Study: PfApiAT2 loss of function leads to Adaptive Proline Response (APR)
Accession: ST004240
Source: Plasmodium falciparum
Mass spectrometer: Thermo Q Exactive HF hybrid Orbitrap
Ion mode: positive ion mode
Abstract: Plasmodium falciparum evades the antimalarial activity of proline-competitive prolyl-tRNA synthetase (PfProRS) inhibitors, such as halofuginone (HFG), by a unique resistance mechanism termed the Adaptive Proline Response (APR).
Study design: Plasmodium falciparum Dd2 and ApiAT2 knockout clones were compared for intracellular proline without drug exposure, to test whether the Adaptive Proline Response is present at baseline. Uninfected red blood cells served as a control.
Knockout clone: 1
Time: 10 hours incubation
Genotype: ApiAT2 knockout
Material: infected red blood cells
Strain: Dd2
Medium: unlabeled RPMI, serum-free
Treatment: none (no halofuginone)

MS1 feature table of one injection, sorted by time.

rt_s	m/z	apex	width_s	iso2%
450	305.108	3.5e5	3	-
450	118.086	1.3e6	1	-
450	80.948	4.4e5	5	-
450	142.948	2.5e6	1	-
450	170.100	1.0e6	1	-
450	283.126	5.9e5	3	-
451	104.107	9.5e5	5	-
451	261.144	9.5e5	3	-
451	145.108	2.9e5	4	-
451	526.849	3.4e5	3	-
452	80.131	1.2e6	1	-
452	313.074	4.5e5	3	-
452	436.879	3.1e5	3	-
452	322.886	1.3e6	4	-
452	255.095	6.4e5	3	-
452	277.077	4.8e5	3	-
452	310.139	4.3e5	3	-
452	390.873	4.3e5	3	-
452	238.966	3.4e5	3	-
452	458.861	3.0e5	4	-
452	233.113	1.5e6	3	5
452	300.904	1.0e6	4	-
452	332.121	3.0e5	3	-
453	298.024	2.1e6	2	-
453	306.075	1.6e6	2	-
453	254.899	1.6e6	4	-
453	269.110	1.5e6	4	3
453	291.092	8.0e5	3	-
453	216.984	6.4e5	4	-
453	173.021	5.0e5	4	-
453	230.037	2.9e5	3	-
453	247.128	3.1e6	3	-
453	232.917	3.1e6	5	-
453	728.407	6.6e5	2	-
453	195.003	5.9e5	4	-
453	377.148	3.1e5	1	-
453	229.154	1.9e6	3	-
453	660.420	6.3e5	2	11
453	374.857	5.6e5	4	-
453	442.845	2.9e5	3	-
454	306.870	7.4e5	5	-
454	638.438	6.2e5	4	8
454	352.876	5.4e5	4	-
454	426.829	3.1e5	5	-
454	186.212	3.0e5	3	-
454	335.313	1.5e6	35	-
454	75.100	9.7e5	1	-
454	183.975	4.1e5	6	-
455	284.888	2.2e6	6	-
455	144.982	1.2e6	5	-
455	349.054	9.2e5	5	-
455	404.847	7.5e5	5	-
455	157.097	4.3e5	4	-
455	393.018	3.9e5	5	-
455	98.984	3.5e5	8	-
455	199.144	3.0e5	5	-
455	118.065	8.1e5	11	-
455	124.938	1.5e6	6	-
455	371.036	9.3e5	5	-
455	137.046	8.4e5	5	-
455	147.076	5.2e5	4	-
455	508.376	3.6e5	4	-
456	502.824	6.3e5	4	-
456	244.896	5.9e5	5	-
456	186.213	3.3e5	3	-
456	622.782	2.9e5	4	-
456	382.865	2.3e6	5	-
456	83.060	6.4e5	9	-
456	230.140	4.0e5	8	-
456	132.102	3.9e5	12	-
456	124.087	7.4e5	6	-
457	80.131	1.3e6	2	-
457	150.112	5.2e5	4	-
457	90.091	3.7e5	13	-
457	288.289	2.9e5	7	-
457	186.230	3.4e5	10	-
457	166.117	3.3e5	4	-
457	90.977	2.2e6	2	-
457	144.982	2.1e6	4	45
457	202.216	1.5e6	10	-
457	284.331	1.5e6	34	-
457	75.100	1.3e6	3	-
457	118.123	1.3e6	5	-
457	83.060	7.9e5	3	-
457	186.229	3.6e5	9	-
457	594.376	3.5e5	4	-
457	110.097	3.4e5	4	-
457	186.213	3.2e5	8	-
458	189.123	1.8e6	3	-
458	102.091	3.3e5	16	-
458	87.044	5.4e5	2	-
458	211.105	3.1e5	3	-
458	86.060	6.7e5	2	-
458	124.087	6.4e5	3	-
458	164.128	3.1e5	10	-
459	158.922	2.9e6	1	-
459	174.896	9.2e5	1	-
459	300.862	6.3e5	2	-
459	398.839	4.9e5	3	-
459	278.880	1.2e6	2	-
459	160.920	3.1e5	3	-
460	75.100	9.2e5	2	-
460	248.891	6.2e5	2	-
460	83.060	5.5e5	3	-
460	124.923	4.6e5	1	-
460	494.360	4.3e5	3	-
460	514.306	3.5e5	3	35
460	260.185	3.4e5	3	-
460	414.813	3.2e5	2	-
460	182.902	2.9e5	3	-
460	87.044	2.0e6	3	-
460	86.060	1.7e6	2	-
460	552.262	9.8e5	2	35
460	242.925	7.5e5	2	-
460	118.065	7.0e5	8	-
460	532.316	6.3e5	2	9
460	130.050	6.0e5	2	-
460	544.338	3.7e5	2	-
460	560.310	2.7e6	2	-
460	522.355	1.2e6	3	-
460	316.836	5.3e5	2	-
460	106.951	4.9e5	4	-
460	644.271	3.6e5	2	22
460	214.081	3.1e5	14	-
460	332.852	3.0e5	2	-
461	294.854	8.6e5	2	-
461	264.865	8.3e5	3	-
461	179.982	5.4e5	2	-
461	72.081	5.1e5	3	-
461	258.899	1.7e6	3	15
461	198.876	9.7e5	3	-
461	332.810	5.4e5	2	-
461	348.826	4.5e5	2	-
461	518.300	1.3e6	4	9
461	480.344	6.3e5	5	-
461	310.828	5.1e5	3	-
461	280.839	1.3e6	3	-
462	176.894	1.4e6	8	-
462	448.761	6.1e5	6	-
462	426.821	5.5e5	7	-
462	348.784	3.9e5	3	-
462	366.798	3.6e5	7	-
462	342.860	3.0e5	9	-
462	282.837	2.9e5	5	-
462	130.159	1.9e6	2	-
462	364.800	9.8e5	7	-
462	334.160	3.3e5	6	-
462	104.107	1.7e6	3	-
462	214.850	3.3e6	7	-
462	358.834	1.1e6	6	-
462	123.928	6.4e5	2	-
462	192.910	4.4e5	8	-
462	510.783	3.9e5	7	-
463	296.813	1.8e6	6	-
463	442.795	1.3e6	5	-
463	418.730	4.4e5	4	-
463	632.657	3.2e5	4	-
463	190.912	2.8e6	8	-
463	626.691	4.6e5	3	-
463	610.718	4.1e5	5	-
463	372.116	4.1e5	4	-
463	252.045	2.4e6	7	10
463	380.774	1.7e6	5	-
463	526.757	1.2e6	5	43
463	374.808	1.2e6	4	36
463	460.767	1.1e6	4	-
463	294.843	7.5e5	4	-
463	464.735	5.8e5	5	-
463	444.793	5.4e5	6	-
463	548.697	4.1e5	5	-
463	458.769	2.8e6	4	-
463	542.731	2.5e6	4	50
463	382.772	5.5e5	5	-
463	298.811	5.1e5	6	-
463	210.882	4.0e5	4	-
463	360.832	3.9e5	5	-
463	497.838	3.8e5	4	-
463	581.799	3.5e5	3	-
463	546.727	3.0e5	4	-
463	628.690	2.9e5	3	-
464	513.812	7.2e5	3	-
464	597.773	6.8e5	3	-
464	599.771	3.7e5	3	-
464	102.055	1.1e6	4	-
464	429.850	7.5e5	3	-
464	413.876	4.7e5	4	-
464	104.107	2.0e6	5	-
464	329.915	1.4e6	3	23
464	397.860	5.1e5	3	-
465	562.326	1.8e6	4	9
465	245.954	1.7e6	4	14
465	207.998	1.5e6	4	-
465	149.064	8.9e5	4	-
465	84.044	8.1e5	4	-
465	359.904	3.7e5	3	-
465	435.816	3.6e5	4	-
465	130.159	1.5e6	2	-
465	524.371	7.8e5	4	-
465	558.295	3.2e5	3	-
466	195.977	2.7e6	4	16
466	120.066	1.3e6	5	-
466	112.896	5.6e5	8	-
466	180.003	4.2e5	5	-
466	72.081	3.7e5	3	-
466	538.246	3.2e5	4	47
467	291.050	4.6e5	3	-
467	253.094	6.8e5	3	-
468	181.961	1.7e6	4	-
468	504.285	1.5e6	4	8
468	466.329	8.3e5	4	-
468	264.865	4.1e5	7	-
469	106.050	1.1e6	4	-
469	294.854	3.2e5	6	-
469	165.988	5.9e5	4	-
469	72.081	3.6e5	2	-
470	144.982	7.9e5	9	-
470	146.980	3.7e5	8	-
470	212.843	2.9e5	3	-
470	164.128	7.1e5	5	-
470	235.092	6.7e5	3	-
470	150.112	9.7e5	4	-
470	293.053	3.6e5	3	-
471	548.348	9.5e5	4	13
471	124.087	5.0e5	6	-
471	188.068	4.8e5	4	-
471	196.868	3.2e5	4	-
471	510.392	1.0e6	4	-
471	242.925	4.3e5	10	-
471	186.213	3.1e5	5	-
471	175.108	3.0e6	2	-
472	534.296	1.9e6	4	8
472	496.339	1.2e6	4	6
472	251.019	4.2e5	4	-
472	235.045	3.8e5	3	-
472	214.081	3.2e5	13	-
472	104.107	1.7e6	2	-
472	180.904	1.5e6	10	-
472	112.896	9.8e5	1	-
472	164.930	6.3e5	10	-
472	118.086	5.7e5	12	-
472	96.922	4.3e5	1	-
472	114.893	2.9e5	1	-
473	72.081	9.4e5	5	-
473	131.162	3.7e5	13	-
473	197.090	3.6e5	3	-
473	186.213	3.7e5	7	-
473	214.079	3.4e5	25	-
474	408.008	6.7e5	5	-
474	124.087	6.6e5	2	-
474	90.977	4.9e5	12	-
474	246.170	1.7e6	4	-
474	142.948	1.5e6	8	-
474	386.026	1.5e6	6	7
474	508.376	9.4e5	4	-
474	90.055	8.4e5	1	-
474	184.090	7.7e5	4	-
474	480.344	4.5e5	5	-
474	143.154	2.9e5	14	-
474	83.060	5.3e5	5	-
474	124.087	6.4e5	2	-
474	518.300	5.8e5	4	-
475	370.052	2.0e6	6	3
475	546.332	1.4e6	3	7
475	188.228	4.8e5	13	-
475	102.128	2.6e6	13	-
475	294.037	9.7e5	3	8
475	201.087	4.8e5	3	-
475	120.102	4.4e5	9	-
475	349.074	1.1e6	7	-
475	496.376	3.9e5	4	-
476	165.967	6.5e5	3	-
476	186.230	3.4e5	13	-
476	534.332	7.8e5	3	9
476	392.034	4.1e5	6	-
476	186.215	3.5e5	4	-
476	149.993	4.3e5	3	-
476	90.055	2.9e6	4	-
476	75.100	1.0e6	2	-
476	134.019	6.0e5	3	-
477	186.213	3.5e5	7	-
477	142.948	1.4e6	3	-
477	90.091	6.3e5	4	-
477	285.334	3.3e5	34	-
477	84.911	6.2e5	3	-
477	86.909	3.2e5	4	-
478	520.316	2.4e6	3	7
478	132.065	1.0e6	1	-
478	504.342	6.8e5	3	-
478	124.087	5.9e5	3	-
478	147.076	4.2e5	5	-
478	390.010	3.9e5	4	-
478	90.055	1.6e6	2	-
478	347.093	6.1e5	3	10
478	84.911	4.8e5	2	-
479	482.360	2.6e6	3	-
479	102.128	2.2e6	4	-
479	352.054	1.2e6	4	-
479	179.048	1.1e6	3	-
479	233.035	4.9e5	2	-
479	83.060	4.6e5	4	-
479	374.036	3.5e5	3	-
479	195.080	3.2e5	3	-
479	205.082	3.1e5	4	-
479	214.100	3.0e5	34	-
479	368.028	9.3e5	4	13
479	466.329	3.6e5	4	-
479	233.059	3.3e5	3	-
479	90.091	1.1e6	3	-
480	327.129	6.8e5	3	-
480	72.081	4.4e5	7	-
480	323.009	5.5e5	3	-
480	568.171	5.9e5	3	-
480	375.158	3.8e5	4	-
480	114.092	3.2e5	21	-
481	546.190	1.4e6	4	-
481	299.158	8.0e5	2	-
481	284.073	4.6e5	4	-
481	553.116	4.5e5	3	-
481	559.123	2.9e5	3	-
481	141.000	1.8e6	36	-
481	301.041	4.7e5	5	-
481	396.137	3.6e5	3	-
481	374.155	2.0e6	3	-
481	302.114	5.9e5	6	-
481	539.139	3.3e5	3	-
481	414.234	3.0e5	3	-
481	285.065	3.0e5	2	-
482	86.060	3.1e5	5	-
482	284.163	1.8e6	7	-
482	264.087	3.4e5	6	-
482	217.088	3.1e5	17	-
482	636.334	6.7e5	4	-
483	370.163	1.0e6	3	-
483	612.253	7.9e5	3	-
483	99.091	6.8e5	3	-
483	518.160	6.1e5	5	-
483	502.185	5.4e5	4	-
483	243.106	3.5e5	3	-
483	76.039	8.8e5	2	-
483	753.257	2.2e6	3	22
483	715.302	1.0e6	2	-
483	81.919	5.0e5	2	-
483	468.344	4.0e5	5	-
483	177.087	7.7e5	4	-
483	131.118	5.3e5	6	-
483	238.687	4.9e5	5	-
483	152.036	3.9e5	3	-
483	242.098	3.0e5	3	-
484	371.158	9.5e5	3	-
484	99.091	7.8e5	2	-
484	263.092	6.7e5	6	-
484	239.529	4.9e5	5	-
484	586.168	4.5e5	4	-
484	312.195	4.4e5	5	-
484	519.154	3.1e5	2	-
484	283.143	3.0e5	4	-
484	775.239	1.0e6	5	31
484	87.055	8.1e5	4	-
484	207.097	3.0e5	5	-
484	76.039	1.5e6	2	-
484	760.268	4.9e5	5	-
484	134.064	3.0e5	4	-
485	759.265	1.6e6	5	-
485	279.066	6.5e5	3	-
485	106.086	5.5e5	3	-
485	469.196	1.8e6	2	-
485	483.211	1.4e6	2	-
485	130.049	4.9e5	2	-
485	781.247	4.1e5	3	-
485	797.221	3.5e5	6	-
485	277.041	3.2e5	1	-
485	521.168	2.9e6	3	10
485	537.142	1.7e6	7	14
485	116.034	1.1e6	9	-
485	277.077	5.9e5	2	-
486	155.042	1.3e6	5	-
486	272.160	4.8e5	3	-
486	232.129	4.7e5	3	-
486	134.117	1.2e6	3	-
486	543.150	1.0e6	2	-
486	559.123	6.5e5	2	-
487	434.130	5.5e5	2	-
487	70.065	3.1e5	1	-
487	315.017	1.2e6	3	-
487	343.161	6.2e5	4	-
487	177.024	4.7e5	3	-
487	85.084	3.5e5	4	-
487	107.070	3.1e5	10	-
487	190.024	1.8e6	2	8
487	356.363	4.8e5	4	-
487	90.977	3.6e5	9	-
487	303.128	3.6e5	2	-
487	325.110	3.0e5	1	-
487	168.042	7.0e5	2	-
487	171.016	4.9e5	2	-
487	454.328	3.2e5	3	-
488	132.090	8.1e5	4	-
488	232.154	2.9e6	4	-
488	275.061	1.1e6	3	-
488	123.081	3.2e5	5	-
